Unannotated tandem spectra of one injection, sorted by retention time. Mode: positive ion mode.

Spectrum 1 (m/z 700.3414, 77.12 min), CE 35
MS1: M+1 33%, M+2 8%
<peaks>
391.358; 7
468.297; 3
553.373; 100
571.358; 10
625.478; 6
</peaks>

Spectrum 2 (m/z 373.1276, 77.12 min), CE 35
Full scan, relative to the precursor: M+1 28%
<peaks>
133.065; 13
141.962; 5
151.008; 6
161.024; 16
163.090; 6
165.031; 30
183.025; 23
184.144; 27
187.053; 57
205.073; 100
227.104; 6
234.163; 7
274.174; 6
290.314; 5
300.339; 6
301.271; 5
311.314; 16
313.381; 7
314.337; 7
324.208; 5
327.323; 12
329.101; 5
337.314; 6
341.301; 18
345.294; 11
354.287; 17
355.288; 44
356.268; 37
</peaks>

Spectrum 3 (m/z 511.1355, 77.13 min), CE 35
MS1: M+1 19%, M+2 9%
<peaks>
213.103; 11
267.277; 21
301.204; 13
323.316; 20
353.375; 13
356.817; 11
360.304; 18
361.819; 16
365.407; 24
367.692; 16
373.092; 17
374.383; 73
407.652; 14
411.163; 100
437.964; 14
439.296; 13
447.431; 10
448.854; 12
451.144; 14
452.510; 12
453.329; 24
465.154; 28
467.661; 14
471.038; 10
492.386; 73
493.412; 63
494.693; 11
502.835; 10
</peaks>

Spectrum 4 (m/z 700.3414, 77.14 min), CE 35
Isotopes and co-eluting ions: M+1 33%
<peaks>
391.278; 9
553.387; 100
571.390; 9
625.460; 4
682.449; 2
</peaks>

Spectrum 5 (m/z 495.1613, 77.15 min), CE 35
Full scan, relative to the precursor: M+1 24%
<peaks>
160.973; 5
165.095; 5
183.114; 3
185.056; 11
187.032; 11
205.107; 15
365.288; 2
373.108; 5
395.155; 100
451.310; 11
476.388; 6
477.409; 3
</peaks>

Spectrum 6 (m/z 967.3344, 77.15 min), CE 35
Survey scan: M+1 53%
<peaks>
323.301; 35
355.326; 48
489.147; 57
498.781; 46
529.683; 33
566.594; 56
657.333; 87
660.628; 63
705.266; 87
723.510; 83
724.343; 59
768.620; 36
774.925; 38
781.344; 49
805.488; 42
815.297; 62
819.227; 56
829.560; 42
840.293; 41
860.689; 87
904.934; 33
912.459; 97
923.731; 60
930.301; 57
932.508; 37
948.372; 100
949.121; 92
957.841; 80
</peaks>

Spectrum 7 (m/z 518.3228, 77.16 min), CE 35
<peaks>
184.139; 41
500.398; 100
</peaks>

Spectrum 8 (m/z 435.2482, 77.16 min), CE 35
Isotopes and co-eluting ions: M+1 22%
<peaks>
403.271; 100
417.275; 3
</peaks>

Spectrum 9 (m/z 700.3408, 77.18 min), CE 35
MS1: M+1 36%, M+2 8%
<peaks>
391.308; 6
553.380; 100
571.469; 8
625.487; 6
682.301; 2
</peaks>

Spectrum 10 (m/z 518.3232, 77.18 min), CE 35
<peaks>
184.119; 38
500.392; 100
</peaks>

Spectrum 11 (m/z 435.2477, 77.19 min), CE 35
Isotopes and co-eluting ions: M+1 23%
<peaks>
403.264; 100
417.354; 3
</peaks>

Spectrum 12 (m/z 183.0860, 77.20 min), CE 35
<peaks>
68.986; 4
99.061; 4
110.985; 3
128.944; 11
141.917; 7
146.956; 61
151.051; 2
164.969; 100
</peaks>

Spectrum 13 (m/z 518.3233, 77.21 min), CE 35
<peaks>
184.011; 36
500.453; 100
</peaks>

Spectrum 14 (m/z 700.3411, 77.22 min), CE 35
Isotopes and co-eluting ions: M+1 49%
<peaks>
391.282; 6
468.359; 3
539.500; 3
553.369; 100
571.534; 9
625.606; 5
682.602; 2
</peaks>

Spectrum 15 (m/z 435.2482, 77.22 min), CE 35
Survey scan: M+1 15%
<peaks>
403.266; 100
417.408; 3
</peaks>

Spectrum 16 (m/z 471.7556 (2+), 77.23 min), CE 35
<peaks>
218.006; 7
292.784; 2
308.575; 4
309.417; 3
325.288; 3
373.306; 8
380.211; 2
393.838; 4
394.889; 19
397.520; 6
398.366; 15
406.241; 3
407.289; 8
422.946; 3
425.355; 5
430.098; 12
433.550; 3
434.568; 10
435.404; 3
447.238; 3
453.486; 15
454.453; 4
462.175; 25
462.837; 100
463.464; 5
570.389; 4
615.551; 3
634.549; 2
</peaks>

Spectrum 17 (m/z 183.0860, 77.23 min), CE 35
<peaks>
69.032; 4
99.014; 2
111.012; 3
129.004; 9
141.858; 7
146.975; 59
164.942; 100
</peaks>

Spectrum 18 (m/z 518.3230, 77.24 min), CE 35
<peaks>
184.027; 33
500.418; 100
</peaks>

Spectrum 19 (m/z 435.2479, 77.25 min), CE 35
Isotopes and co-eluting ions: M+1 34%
<peaks>
403.313; 100
417.392; 3
</peaks>

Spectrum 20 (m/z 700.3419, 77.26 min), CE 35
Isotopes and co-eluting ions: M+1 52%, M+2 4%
<peaks>
391.369; 5
468.258; 3
539.492; 3
553.421; 100
571.423; 12
625.516; 5
682.444; 3
</peaks>

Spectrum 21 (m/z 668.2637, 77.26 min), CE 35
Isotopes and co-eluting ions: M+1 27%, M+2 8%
<peaks>
321.184; 3
323.033; 2
351.205; 14
390.411; 2
426.129; 7
547.600; 2
565.206; 4
593.099; 100
649.572; 9
650.611; 4
</peaks>

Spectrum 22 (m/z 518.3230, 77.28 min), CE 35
<peaks>
184.051; 33
359.317; 2
500.439; 100
</peaks>

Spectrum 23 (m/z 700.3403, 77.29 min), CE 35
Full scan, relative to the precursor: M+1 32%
<peaks>
391.472; 4
468.198; 3
539.488; 12
553.402; 100
571.438; 13
625.403; 4
682.536; 3
</peaks>

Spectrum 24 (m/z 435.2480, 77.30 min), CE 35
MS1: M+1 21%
<peaks>
403.298; 100
417.383; 4
</peaks>

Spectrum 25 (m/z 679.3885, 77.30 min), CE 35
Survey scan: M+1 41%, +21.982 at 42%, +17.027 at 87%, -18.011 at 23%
<peaks>
317.173; 9
340.915; 12
345.300; 10
452.500; 14
510.418; 10
511.374; 12
527.614; 18
532.453; 13
549.372; 16
550.436; 20
559.691; 10
588.558; 11
595.495; 21
596.987; 10
604.235; 15
613.210; 10
617.381; 11
618.879; 18
631.372; 13
632.969; 19
633.672; 12
635.505; 10
647.398; 9
648.818; 18
651.323; 18
660.616; 56
661.576; 100
670.088; 12
</peaks>

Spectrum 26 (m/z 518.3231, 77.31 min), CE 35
<peaks>
184.047; 32
359.212; 3
500.454; 100
</peaks>

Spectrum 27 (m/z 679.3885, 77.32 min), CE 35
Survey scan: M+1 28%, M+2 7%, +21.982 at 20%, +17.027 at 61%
<peaks>
272.246; 7
291.999; 8
327.220; 12
395.423; 9
403.962; 10
437.773; 11
466.775; 10
477.038; 8
499.146; 10
506.379; 10
520.371; 8
524.772; 9
536.840; 13
541.073; 7
555.308; 9
560.638; 11
565.462; 8
591.523; 11
614.422; 10
619.778; 9
620.640; 8
634.858; 15
635.799; 10
647.655; 12
651.786; 8
660.654; 41
661.513; 100
662.681; 21
</peaks>

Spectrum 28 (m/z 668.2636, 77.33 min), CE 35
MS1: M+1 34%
<peaks>
351.155; 15
426.053; 6
565.126; 4
593.094; 100
649.747; 5
650.412; 6
</peaks>

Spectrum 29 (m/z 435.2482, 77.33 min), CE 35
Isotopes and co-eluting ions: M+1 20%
<peaks>
403.301; 100
417.316; 7
</peaks>

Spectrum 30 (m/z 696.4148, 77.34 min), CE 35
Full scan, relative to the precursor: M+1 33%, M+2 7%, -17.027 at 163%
<peaks>
234.141; 40
336.992; 17
360.392; 47
380.761; 13
429.507; 12
453.291; 12
469.357; 12
492.579; 23
518.398; 13
528.416; 16
530.368; 23
536.665; 27
539.214; 19
541.155; 20
581.719; 15
616.087; 16
623.258; 25
631.314; 20
641.447; 17
646.316; 11
650.724; 18
652.554; 11
660.569; 24
664.766; 24
676.335; 15
677.796; 59
678.637; 100
679.395; 18
</peaks>

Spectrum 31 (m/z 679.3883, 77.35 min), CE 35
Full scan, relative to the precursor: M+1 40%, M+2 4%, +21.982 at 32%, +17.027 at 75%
<peaks>
300.375; 19
304.369; 22
362.009; 25
505.330; 21
514.857; 25
535.347; 14
536.482; 15
545.339; 13
549.049; 22
552.736; 48
558.695; 21
575.410; 35
581.818; 27
595.420; 21
617.470; 22
619.683; 22
629.273; 18
633.652; 15
639.658; 16
642.626; 17
643.857; 32
647.396; 21
648.621; 23
650.300; 20
651.508; 13
660.719; 100
661.513; 82
662.787; 15
</peaks>

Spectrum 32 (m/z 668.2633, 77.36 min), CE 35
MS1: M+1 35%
<peaks>
323.188; 3
351.127; 10
426.164; 12
565.132; 7
593.216; 100
649.425; 7
650.286; 6
</peaks>

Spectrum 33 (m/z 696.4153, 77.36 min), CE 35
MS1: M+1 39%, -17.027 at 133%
<peaks>
355.381; 15
360.287; 15
420.351; 12
462.715; 13
478.162; 18
487.500; 11
492.476; 13
515.660; 25
516.517; 14
521.508; 12
524.380; 21
553.545; 11
557.515; 16
566.880; 21
582.705; 19
605.735; 19
630.319; 15
634.862; 10
635.763; 18
636.805; 11
651.572; 9
652.298; 15
660.644; 24
663.335; 19
672.851; 11
677.583; 45
678.557; 100
679.594; 30
</peaks>

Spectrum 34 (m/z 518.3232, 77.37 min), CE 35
<peaks>
184.124; 32
359.311; 6
500.411; 100
</peaks>

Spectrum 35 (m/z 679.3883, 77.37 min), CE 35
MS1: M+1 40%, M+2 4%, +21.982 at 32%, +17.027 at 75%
<peaks>
340.249; 39
357.691; 26
378.443; 42
401.426; 33
445.685; 28
449.454; 29
470.743; 27
476.308; 36
501.410; 27
507.527; 28
515.459; 41
520.626; 30
531.105; 43
533.334; 71
551.473; 28
560.385; 41
579.043; 23
581.371; 35
596.695; 30
612.177; 27
618.319; 35
624.463; 39
629.158; 48
638.080; 35
644.664; 27
661.591; 67
662.483; 100
663.495; 69
</peaks>

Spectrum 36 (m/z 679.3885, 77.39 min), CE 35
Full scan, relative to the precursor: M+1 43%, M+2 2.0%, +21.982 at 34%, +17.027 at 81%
<peaks>
293.330; 7
468.548; 8
477.127; 7
491.474; 9
502.508; 14
517.405; 10
551.587; 8
594.332; 10
596.047; 10
599.112; 20
600.799; 14
604.754; 8
605.576; 8
606.265; 11
611.620; 9
616.597; 9
617.806; 8
618.859; 20
619.583; 18
623.856; 9
633.185; 18
635.676; 16
639.716; 7
647.552; 13
652.321; 9
661.201; 100
664.290; 11
671.188; 10
</peaks>

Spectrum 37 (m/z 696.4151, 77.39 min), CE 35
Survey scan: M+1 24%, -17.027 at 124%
<peaks>
346.324; 19
355.276; 18
360.327; 16
492.589; 19
516.579; 17
523.512; 27
544.375; 18
548.232; 16
549.524; 37
561.468; 17
565.689; 34
567.137; 22
573.782; 15
581.880; 26
585.675; 16
598.390; 28
605.361; 16
613.617; 31
621.766; 25
649.800; 18
651.486; 74
658.878; 18
660.764; 25
669.022; 23
677.820; 100
678.666; 76
679.408; 35
683.332; 20
</peaks>

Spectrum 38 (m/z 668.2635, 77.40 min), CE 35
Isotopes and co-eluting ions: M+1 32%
<peaks>
323.185; 2
351.193; 12
408.074; 3
425.248; 2
426.074; 7
565.082; 8
593.119; 100
649.354; 9
650.347; 6
</peaks>

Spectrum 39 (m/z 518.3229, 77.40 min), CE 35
<peaks>
184.018; 37
359.254; 6
500.365; 100
</peaks>

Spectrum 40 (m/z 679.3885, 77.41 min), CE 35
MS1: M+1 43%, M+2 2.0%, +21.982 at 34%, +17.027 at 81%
<peaks>
279.222; 15
339.421; 16
416.253; 12
429.405; 12
447.483; 13
492.038; 12
497.252; 18
498.391; 15
525.661; 13
552.464; 13
566.547; 13
579.105; 17
593.259; 12
597.274; 21
599.522; 12
606.637; 14
626.118; 13
635.500; 12
645.162; 20
646.279; 17
651.365; 13
652.876; 21
653.513; 12
654.994; 13
661.612; 84
662.430; 100
663.667; 18
666.981; 41
</peaks>

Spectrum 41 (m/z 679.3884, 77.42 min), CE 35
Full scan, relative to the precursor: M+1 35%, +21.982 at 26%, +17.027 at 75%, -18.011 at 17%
<peaks>
304.324; 12
310.191; 12
349.018; 12
381.174; 12
404.395; 10
425.328; 19
472.480; 23
489.529; 22
517.279; 11
527.300; 20
550.355; 17
557.815; 14
574.365; 10
577.548; 14
579.521; 10
595.743; 22
605.394; 22
616.302; 10
633.278; 25
634.178; 10
642.812; 12
643.845; 11
645.967; 16
650.260; 12
660.711; 69
661.613; 100
662.556; 26
671.281; 27
</peaks>

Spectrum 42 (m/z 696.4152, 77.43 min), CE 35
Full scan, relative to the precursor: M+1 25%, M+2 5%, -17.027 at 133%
<peaks>
286.212; 10
294.957; 9
307.183; 10
439.182; 10
453.365; 10
491.982; 33
514.355; 9
530.393; 12
537.444; 25
548.546; 9
565.763; 15
583.227; 10
608.362; 17
632.400; 11
633.534; 14
635.535; 18
636.733; 15
638.323; 11
650.004; 9
658.267; 14
660.896; 19
664.206; 14
664.910; 16
675.036; 24
677.476; 32
678.373; 100
684.023; 9
686.993; 14
</peaks>

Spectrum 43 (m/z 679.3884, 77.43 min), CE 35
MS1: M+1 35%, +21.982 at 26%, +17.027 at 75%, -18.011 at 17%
<peaks>
257.144; 8
271.957; 12
322.816; 12
332.392; 10
364.193; 13
401.408; 8
412.737; 8
435.505; 8
439.320; 22
485.192; 10
507.492; 12
508.473; 15
518.250; 7
525.659; 9
536.323; 20
564.312; 9
607.403; 9
615.523; 10
633.806; 11
635.570; 25
642.110; 11
647.593; 8
648.869; 28
661.615; 100
662.513; 94
663.568; 39
664.986; 9
670.564; 12
</peaks>

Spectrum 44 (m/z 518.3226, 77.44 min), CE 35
<peaks>
184.105; 39
359.346; 12
500.414; 100
</peaks>

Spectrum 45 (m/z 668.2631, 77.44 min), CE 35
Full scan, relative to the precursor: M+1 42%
<peaks>
321.305; 3
351.162; 16
407.903; 3
425.502; 4
426.260; 6
565.173; 2
593.144; 100
649.665; 14
650.423; 8
</peaks>

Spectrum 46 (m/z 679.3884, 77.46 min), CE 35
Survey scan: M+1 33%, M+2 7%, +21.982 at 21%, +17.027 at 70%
<peaks>
307.278; 18
349.078; 26
441.503; 16
454.344; 18
489.303; 21
505.240; 14
535.824; 15
537.564; 13
545.892; 27
547.045; 14
549.126; 15
572.060; 14
580.678; 18
591.480; 15
599.010; 13
605.845; 28
613.183; 15
617.621; 22
619.422; 15
633.071; 43
635.107; 33
635.835; 25
647.345; 46
650.752; 13
651.505; 18
660.519; 68
661.346; 100
662.576; 13
</peaks>

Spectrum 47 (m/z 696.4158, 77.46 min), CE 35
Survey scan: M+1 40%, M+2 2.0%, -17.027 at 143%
<peaks>
234.248; 7
237.198; 8
286.286; 12
367.181; 13
371.688; 10
384.363; 16
425.145; 9
453.309; 9
471.174; 8
472.662; 9
494.704; 9
514.376; 12
515.974; 15
516.739; 19
575.625; 20
584.923; 8
596.005; 15
596.742; 11
608.487; 8
623.278; 10
627.097; 13
631.164; 18
636.904; 21
650.456; 21
663.914; 28
676.676; 24
677.696; 60
678.612; 100
</peaks>

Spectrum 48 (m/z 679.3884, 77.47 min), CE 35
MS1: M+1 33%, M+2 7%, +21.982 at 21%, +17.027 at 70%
<peaks>
274.219; 14
348.347; 18
384.063; 12
456.471; 13
467.495; 13
488.677; 12
517.092; 13
535.498; 14
538.972; 14
550.771; 29
558.817; 16
562.952; 23
567.572; 17
592.541; 17
606.511; 42
610.811; 16
612.060; 16
614.505; 13
618.905; 12
620.594; 28
633.877; 24
635.093; 28
644.627; 27
649.586; 13
651.844; 22
653.565; 18
661.620; 49
662.704; 100
</peaks>

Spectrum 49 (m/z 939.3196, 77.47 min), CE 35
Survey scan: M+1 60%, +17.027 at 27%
<peaks>
397.172; 19
477.134; 19
497.272; 23
586.292; 17
616.334; 26
620.098; 17
657.042; 34
672.108; 21
741.855; 20
747.390; 21
768.964; 17
771.960; 40
777.678; 25
778.305; 28
799.889; 33
803.211; 20
809.495; 95
810.810; 57
817.786; 21
818.656; 17
859.535; 29
874.973; 22
877.312; 24
879.569; 32
906.205; 26
906.844; 38
920.468; 68
921.720; 100
</peaks>

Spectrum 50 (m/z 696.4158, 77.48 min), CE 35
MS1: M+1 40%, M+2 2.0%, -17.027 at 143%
<peaks>
234.162; 30
260.927; 14
411.152; 16
445.739; 26
451.435; 57
469.693; 13
516.546; 44
521.741; 15
529.188; 19
537.118; 23
568.766; 18
578.653; 13
605.732; 14
608.509; 24
609.440; 12
623.430; 41
626.481; 20
638.073; 25
647.818; 14
650.683; 13
660.593; 17
661.589; 20
664.736; 28
665.570; 33
668.451; 27
678.943; 100
679.807; 69
680.733; 35
</peaks>

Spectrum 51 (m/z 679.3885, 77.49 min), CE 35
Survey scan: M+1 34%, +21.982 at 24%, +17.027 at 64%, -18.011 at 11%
<peaks>
292.139; 11
343.389; 11
360.205; 8
362.146; 10
373.440; 9
417.468; 9
438.700; 10
478.862; 10
505.429; 12
529.696; 10
530.660; 9
535.736; 9
547.517; 8
549.639; 12
551.834; 8
563.351; 16
575.461; 9
578.816; 9
589.555; 14
603.633; 12
605.474; 25
614.887; 9
616.143; 16
619.164; 10
634.828; 23
660.477; 72
661.596; 100
673.520; 11
</peaks>

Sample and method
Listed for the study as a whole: Petroselinum crispum, blank sample
Instrument: LTQ-FT (Thermo Fisher Scientific)
This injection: organism: Petroselinum crispum; treatment: cultivation shelf grown, 34S labeled; cultivar: Paramount; tissue: root
Study: LC-MS analysis of parsley
